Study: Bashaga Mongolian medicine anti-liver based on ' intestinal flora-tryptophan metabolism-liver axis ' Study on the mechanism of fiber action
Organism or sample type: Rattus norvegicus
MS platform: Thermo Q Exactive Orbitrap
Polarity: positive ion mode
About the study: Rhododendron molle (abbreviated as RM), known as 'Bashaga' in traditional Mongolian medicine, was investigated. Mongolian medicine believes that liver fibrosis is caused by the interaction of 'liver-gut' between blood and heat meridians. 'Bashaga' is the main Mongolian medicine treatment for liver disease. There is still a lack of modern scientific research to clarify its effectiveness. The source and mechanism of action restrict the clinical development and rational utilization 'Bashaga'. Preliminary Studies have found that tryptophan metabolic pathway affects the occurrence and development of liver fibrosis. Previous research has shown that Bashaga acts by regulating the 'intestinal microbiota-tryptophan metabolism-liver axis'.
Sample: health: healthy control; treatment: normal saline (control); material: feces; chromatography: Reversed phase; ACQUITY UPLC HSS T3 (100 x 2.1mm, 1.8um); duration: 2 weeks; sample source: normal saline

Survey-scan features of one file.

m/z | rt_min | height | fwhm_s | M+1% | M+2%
285.2214 | 9.29 | 6.0e5 | 6 | - | -
193.1591 | 9.29 | 6.0e5 | 9 | - | -
159.1170 | 9.29 | 5.7e5 | 11 | - | -
109.1017 | 9.29 | 5.4e5 | 11 | - | -
121.1015 | 9.29 | 5.4e5 | 9 | - | -
307.2269 | 9.29 | 5.3e5 | 15 | - | -
123.1172 | 9.29 | 5.3e5 | 9 | - | -
259.2058 | 9.29 | 5.0e5 | 11 | - | -
261.2214 | 9.29 | 4.7e5 | 9 | - | -
145.1013 | 9.29 | 4.7e5 | 6 | - | -
432.7690 | 9.29 | 4.6e5 | 52 | - | -
173.1327 | 9.29 | 4.4e5 | 6 | - | -
631.4538 | 9.29 | 4.4e5 | 6 | - | -
395.3674 | 9.29 | 3.8e5 | 9 | - | -
629.4391 | 9.29 | 3.6e5 | 13 | - | -
790.5522 | 9.29 | 3.4e5 | 9 | - | -
417.3363 | 9.29 | 3.3e5 | 13 | - | -
442.3438 | 9.29 | 3.0e5 | 6 | - | -
890.5674 | 9.29 | 2.7e5 | 13 | - | -
442.2649 | 9.29 | 2.4e5 | 13 | - | -
151.1119 | 9.29 | 2.4e5 | 13 | - | -
397.3441 | 9.29 | 2.3e5 | 15 | - | -
467.3139 | 9.29 | 2.1e5 | 13 | - | -
329.2687 | 9.29 | 2.0e5 | 13 | - | -
445.3678 | 9.29 | 1.9e5 | 20 | - | -
470.2756 | 9.29 | 1.7e5 | 30 | - | -
165.1137 | 9.29 | 1.6e5 | 26 | - | -
737.5033 | 9.33 | 1.1e6 | 9 | 43 | -
595.3972 | 9.33 | 9.8e5 | 7 | - | -
661.4653 | 9.33 | 3.9e5 | 9 | 47 | -
715.5198 | 9.33 | 3.2e5 | 11 | - | -
447.3471 | 9.33 | 1.7e5 | 13 | - | -
111.0167 | 9.33 | 1.7e5 | 26 | - | -
100.0145 | 9.33 | 1.5e5 | 33 | - | -
325.9376 | 9.33 | 1.5e5 | 13 | - | -
185.9891 | 9.33 | 1.2e5 | 33 | - | -
528.3181 | 9.33 | 1.1e5 | 30 | - | -
693.4762 | 9.36 | 1.3e6 | 7 | - | -
336.2746 | 9.36 | 1.0e6 | 9 | - | -
499.3245 | 9.36 | 9.1e5 | 7 | - | -
341.2301 | 9.36 | 9.0e5 | 9 | - | -
403.2843 | 9.36 | 6.4e5 | 7 | - | -
319.2480 | 9.36 | 6.2e5 | 9 | - | -
501.3557 | 9.36 | 6.0e5 | 9 | - | -
671.4943 | 9.36 | 5.5e5 | 7 | - | -
746.5263 | 9.36 | 4.8e5 | 7 | - | -
354.3733 | 9.36 | 2.3e5 | 19 | - | -
891.5211 | 9.36 | 2.1e5 | 15 | - | -
200.2529 | 9.36 | 1.9e5 | 48 | - | -
469.3292 | 9.40 | 1.3e6 | 9 | 30 | -
340.2848 | 9.40 | 1.3e6 | 9 | 21 | -
429.3367 | 9.40 | 1.0e6 | 9 | - | -
649.4502 | 9.40 | 7.8e5 | 9 | - | -
525.3404 | 9.40 | 6.3e5 | 11 | - | -
550.3871 | 9.40 | 6.0e5 | 11 | 50 | -
627.4678 | 9.40 | 4.0e5 | 9 | - | -
715.4717 | 9.40 | 1.9e5 | 22 | - | -
157.9887 | 9.40 | 1.7e5 | 124 | - | -
237.2215 | 9.43 | 7.2e5 | 11 | - | -
255.2320 | 9.43 | 7.1e5 | 7 | - | -
702.4994 | 9.43 | 6.2e5 | 9 | 43 | -
219.2110 | 9.43 | 3.4e5 | 13 | - | -
162.1126 | 9.43 | 2.0e5 | 43 | - | -
172.1698 | 9.43 | 1.4e5 | 43 | - | -
412.2546 | 9.43 | 1.2e5 | 9 | - | -
188.9789 | 9.43 | 1.1e5 | 15 | - | -
605.4235 | 9.47 | 8.8e5 | 9 | - | -
388.2227 | 9.47 | 8.5e5 | 26 | 59 | -
307.2634 | 9.47 | 7.0e5 | 13 | - | -
397.3106 | 9.47 | 4.4e5 | 13 | - | -
775.4381 | 9.47 | 3.8e5 | 32 | 61 | -
269.2478 | 9.47 | 3.5e5 | 9 | - | -
373.3104 | 9.47 | 3.0e5 | 28 | - | -
453.2616 | 9.47 | 2.9e5 | 11 | - | -
147.1211 | 9.47 | 1.7e5 | 35 | - | -
243.1206 | 9.47 | 1.6e5 | 26 | - | -
304.3003 | 9.47 | 1.4e5 | 17 | - | -
658.4736 | 9.51 | 1.1e6 | 9 | 38 | -
455.3524 | 9.51 | 1.1e6 | 9 | - | -
391.3208 | 9.51 | 8.0e5 | 11 | - | -
336.3262 | 9.51 | 4.2e5 | 9 | - | -
457.3308 | 9.51 | 4.0e5 | 13 | - | -
529.3403 | 9.51 | 2.8e5 | 39 | - | -
636.4230 | 9.51 | 2.6e5 | 15 | - | -
481.3289 | 9.51 | 2.2e5 | 17 | - | -
130.5335 | 9.51 | 2.0e5 | 11 | - | -
248.1494 | 9.51 | 1.7e5 | 26 | - | -
110.5190 | 9.51 | 1.4e5 | 33 | - | -
638.0728 | 9.51 | 1.4e5 | 15 | - | -
614.4476 | 9.54 | 1.6e6 | 11 | 31 | -
411.3624 | 9.54 | 1.6e6 | 11 | 37 | -
393.3519 | 9.54 | 1.1e6 | 11 | 29 | -
358.2952 | 9.54 | 7.0e5 | 11 | - | -
517.3716 | 9.54 | 6.2e5 | 15 | - | -
783.5760 | 9.54 | 5.6e5 | 15 | - | -
307.2271 | 9.54 | 5.2e5 | 9 | - | -
399.3261 | 9.54 | 4.3e5 | 11 | - | -
417.3367 | 9.54 | 2.5e5 | 15 | - | -
651.0969 | 9.54 | 2.0e5 | 13 | - | -
473.3457 | 9.58 | 1.3e6 | 9 | - | -
293.2113 | 9.58 | 5.9e5 | 11 | - | -
413.3417 | 9.58 | 4.5e5 | 13 | - | -
495.3087 | 9.62 | 2.0e6 | 9 | 30 | -
429.3193 | 9.62 | 1.8e6 | 9 | - | -
441.2981 | 9.62 | 1.2e6 | 9 | - | -
455.3151 | 9.62 | 1.1e6 | 11 | - | -
437.3629 | 9.62 | 7.2e5 | 22 | 36 | -
835.5502 | 9.62 | 7.1e5 | 24 | 97 | -
497.3246 | 9.62 | 6.7e5 | 52 | - | -
439.3216 | 9.62 | 4.3e5 | 30 | - | -
389.3052 | 9.62 | 4.2e5 | 13 | - | -
174.9570 | 9.62 | 3.7e5 | 41 | - | -
401.3422 | 9.62 | 3.7e5 | 9 | - | -
923.6017 | 9.62 | 3.3e5 | 20 | - | -
368.4254 | 9.62 | 3.0e5 | 50 | - | -
282.2794 | 9.62 | 2.8e5 | 9 | - | -
459.3464 | 9.62 | 2.6e5 | 17 | - | -
382.2443 | 9.65 | 1.9e6 | 13 | - | -
481.3657 | 9.65 | 1.8e6 | 13 | - | -
227.6168 | 9.65 | 1.7e6 | 9 | - | -
319.2845 | 9.65 | 1.6e6 | 9 | - | -
341.2665 | 9.65 | 1.5e6 | 9 | - | -
385.2926 | 9.65 | 1.4e6 | 9 | - | -
363.3107 | 9.65 | 1.3e6 | 9 | - | -
379.2846 | 9.65 | 1.3e6 | 11 | - | -
281.2477 | 9.65 | 1.1e6 | 9 | - | -
206.1059 | 9.65 | 1.1e6 | 9 | - | -
380.3374 | 9.65 | 1.0e6 | 9 | - | -
303.2320 | 9.65 | 9.5e5 | 6 | - | -
461.2882 | 9.65 | 9.0e5 | 19 | 44 | -
463.2824 | 9.65 | 8.6e5 | 9 | - | -
879.5753 | 9.65 | 6.9e5 | 13 | 64 | -
149.1327 | 9.65 | 6.7e5 | 19 | - | -
415.3209 | 9.65 | 5.9e5 | 9 | - | -
161.1327 | 9.65 | 5.6e5 | 24 | - | -
175.1485 | 9.65 | 5.6e5 | 22 | - | -
863.5277 | 9.65 | 5.5e5 | 9 | - | -
371.2947 | 9.65 | 5.5e5 | 11 | - | -
411.2873 | 9.65 | 5.4e5 | 11 | - | -
297.2410 | 9.65 | 4.9e5 | 15 | - | -
163.1484 | 9.65 | 4.7e5 | 13 | - | -
661.4648 | 9.65 | 4.5e5 | 15 | - | -
135.1171 | 9.65 | 4.0e5 | 24 | - | -
520.3847 | 9.65 | 3.7e5 | 11 | - | -
882.0534 | 9.65 | 3.6e5 | 15 | - | -
901.5897 | 9.65 | 3.6e5 | 22 | 91 | -
121.1016 | 9.65 | 3.5e5 | 26 | - | -
629.4384 | 9.65 | 3.5e5 | 13 | - | -
629.4752 | 9.65 | 3.5e5 | 19 | - | -
499.3765 | 9.65 | 3.4e5 | 13 | - | -
371.2405 | 9.65 | 2.6e5 | 11 | - | -
475.2856 | 9.65 | 2.5e5 | 32 | - | -
904.5679 | 9.65 | 2.3e5 | 13 | - | -
475.2516 | 9.65 | 1.8e5 | 15 | - | -
525.3401 | 9.69 | 1.8e6 | 11 | - | -
417.2437 | 9.69 | 1.4e6 | 22 | 51 | -
857.5629 | 9.69 | 5.4e5 | 26 | 88 | -
833.4800 | 9.69 | 5.3e5 | 26 | - | -
816.0142 | 9.69 | 4.4e5 | 22 | - | -
838.0266 | 9.69 | 4.2e5 | 24 | 112 | -
691.1056 | 9.69 | 3.3e5 | 22 | - | -
689.1192 | 9.69 | 3.1e5 | 28 | - | -
623.3977 | 9.69 | 2.5e5 | 19 | - | -
720.4562 | 9.69 | 2.2e5 | 22 | - | -
421.3103 | 9.72 | 1.5e6 | 9 | - | -
409.3470 | 9.72 | 8.7e5 | 13 | - | -
813.5368 | 9.72 | 7.1e5 | 19 | 97 | -
771.9878 | 9.72 | 6.3e5 | 17 | 64 | -
676.0956 | 9.72 | 4.9e5 | 24 | - | -
794.0006 | 9.72 | 4.8e5 | 19 | 76 | -
959.1245 | 9.72 | 4.7e5 | 28 | - | -
425.3788 | 9.72 | 4.1e5 | 24 | - | -
661.4227 | 9.72 | 4.1e5 | 15 | 103 | -
860.0398 | 9.72 | 4.0e5 | 19 | 89 | -
704.1286 | 9.72 | 3.5e5 | 15 | 75 | -
980.6363 | 9.72 | 2.9e5 | 22 | - | -
706.4505 | 9.72 | 2.4e5 | 17 | - | -
381.3155 | 9.76 | 1.4e6 | 9 | - | -
219.1746 | 9.76 | 1.4e6 | 9 | - | -
441.3371 | 9.76 | 1.2e6 | 11 | - | -
269.2477 | 9.76 | 1.2e6 | 11 | - | -
203.1798 | 9.76 | 7.0e5 | 11 | - | -
207.1746 | 9.76 | 6.6e5 | 13 | - | -
631.4548 | 9.76 | 4.9e5 | 22 | - | -
147.1170 | 9.76 | 3.9e5 | 22 | - | -
193.1590 | 9.76 | 3.2e5 | 17 | - | -
659.4475 | 9.76 | 2.8e5 | 32 | - | -
727.9625 | 9.76 | 2.7e5 | 22 | - | -
936.6099 | 9.79 | 1.0e6 | 19 | 100 | -
663.4807 | 9.79 | 9.9e5 | 13 | 41 | -
487.3249 | 9.79 | 8.0e5 | 11 | - | -
357.2790 | 9.79 | 7.1e5 | 11 | - | -
747.4977 | 9.79 | 6.9e5 | 24 | 76 | -
791.5233 | 9.79 | 6.7e5 | 24 | 93 | -
725.4842 | 9.79 | 5.3e5 | 22 | 72 | -
561.3791 | 9.79 | 5.0e5 | 9 | - | -
495.3444 | 9.79 | 4.7e5 | 24 | - | -
939.0873 | 9.79 | 4.2e5 | 26 | 123 | -
689.4548 | 9.79 | 4.1e5 | 22 | - | -
674.4443 | 9.79 | 3.8e5 | 24 | 106 | -
